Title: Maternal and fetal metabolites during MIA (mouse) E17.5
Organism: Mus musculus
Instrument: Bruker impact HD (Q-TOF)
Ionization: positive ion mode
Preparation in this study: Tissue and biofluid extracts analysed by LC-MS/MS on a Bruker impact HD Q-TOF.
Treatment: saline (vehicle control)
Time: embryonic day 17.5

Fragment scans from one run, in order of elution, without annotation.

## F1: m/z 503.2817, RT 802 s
Strong, above 40% of base peak at m/z 503.281.
Medium, 10-40% at m/z 457.272	206.891.
Weak, below 10% at m/z 501.270	501.342	123.119	336.919	500.185	206.812	208.894.

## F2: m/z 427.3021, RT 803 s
Strong, above 40% of base peak at m/z 427.304.
Weak, below 10% at m/z 90.979	270.137	321.933	127.113	259.897	183.137	133.100	304.983	254.103.

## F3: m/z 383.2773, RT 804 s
Strong, above 40% of base peak at m/z 383.276.
Medium, 10-40% at m/z 338.337	378.241	200.878	317.174.
Weak, below 10% at m/z 185.994	140.906	80.946	216.920	251.117.

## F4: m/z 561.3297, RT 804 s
Strong, above 40% of base peak at m/z 559.518	559.379	561.326.
Weak, below 10% at m/z 559.324	559.285	559.442	325.064	326.897	135.002	184.888.

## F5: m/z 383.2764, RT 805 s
Strong, above 40% of base peak at m/z 383.278.
Medium, 10-40% at m/z 277.082	229.108	381.219	90.972	341.187.
Weak, below 10% at m/z 248.777	186.994	221.113	80.950.

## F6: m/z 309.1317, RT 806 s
Strong, above 40% of base peak at m/z 309.131.
Medium, 10-40% at m/z 307.196	237.762	307.124	83.085	208.908	289.173	151.061.
Weak, below 10% at m/z 82.943	90.978.

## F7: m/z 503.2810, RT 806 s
Strong, above 40% of base peak at m/z 503.285.
Medium, 10-40% at m/z 457.277	501.333.
Weak, below 10% at m/z 501.227	82.944	175.134	203.051	107.964	225.112	148.930.

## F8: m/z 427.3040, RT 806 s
Strong, above 40% of base peak at m/z 427.302.
Weak, below 10% at m/z 425.287	80.954	258.891	120.987	425.228	425.323	163.114	90.970	158.963.

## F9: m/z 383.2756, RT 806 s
Strong, above 40% of base peak at m/z 383.277.
Medium, 10-40% at m/z 367.256.
Weak, below 10% at m/z 381.329	80.946	158.009	381.191	345.315	358.109	192.137	381.262.

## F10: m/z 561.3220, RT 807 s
Strong, above 40% of base peak at m/z 559.518	561.324.
Medium, 10-40% at m/z 559.378.
Weak, below 10% at m/z 559.269	515.323	224.251	438.330	457.297	226.946	208.886.

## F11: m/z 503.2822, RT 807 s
Strong, above 40% of base peak at m/z 503.283.
Medium, 10-40% at m/z 501.331.
Weak, below 10% at m/z 457.282	471.509	435.199	447.246	130.968	475.274	166.975	368.998.

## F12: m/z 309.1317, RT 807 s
Strong, above 40% of base peak at m/z 309.133.
Medium, 10-40% at m/z 140.903	307.223	82.945	100.081	137.134	240.968.
Weak, below 10% at m/z 230.052	243.021	161.130.
